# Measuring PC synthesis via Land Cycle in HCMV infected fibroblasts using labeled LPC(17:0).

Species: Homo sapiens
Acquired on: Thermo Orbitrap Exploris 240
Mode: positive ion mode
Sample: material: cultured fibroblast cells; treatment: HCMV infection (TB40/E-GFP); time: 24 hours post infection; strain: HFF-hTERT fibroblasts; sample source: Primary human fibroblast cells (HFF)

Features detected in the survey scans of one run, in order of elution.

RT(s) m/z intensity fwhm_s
1102 423.221 6.1e4 19
1102 372.347 6.1e4 82
1102 757.355 5.6e4 149
1109 506.347 7.7e4 233
1113 521.367 1.5e5 376
1114 466.259 2.6e5 672
1115 484.275 7.1e4 16
1116 212.201 5.7e4 124
1117 684.322 8.4e4 166
1121 484.269 5.6e5 656
1124 398.363 2.6e5 532
1124 572.437 2.2e5 471
1124 419.243 1.8e5 443
1124 498.400 1.6e5 429
1124 663.611 7.9e4 28
1124 756.698 6.4e4 50
1124 573.492 5.8e4 48
1125 404.207 3.0e5 608
1125 528.411 1.8e5 512
1125 479.392 1.8e5 396
1125 484.384 1.7e5 354
1125 681.483 5.9e4 11
1132 209.117 6.9e5 28
1132 568.363 4.1e5 446
1132 550.353 2.1e5 473
1133 349.295 5.7e4 90
1136 904.832 6.5e4 16
1141 700.252 5.8e4 145
1144 573.440 7.3e4 29
1144 668.582 6.5e4 33
1149 494.411 1.3e5 382
1154 431.243 7.9e4 297
1159 514.395 9.6e4 228
1162 258.270 8.5e4 100
1168 454.374 1.2e5 428
1171 420.345 7.6e4 227
1173 442.295 1.1e5 165
1173 225.196 8.8e4 396
1175 484.275 8.1e4 76
1175 490.389 6.8e4 42
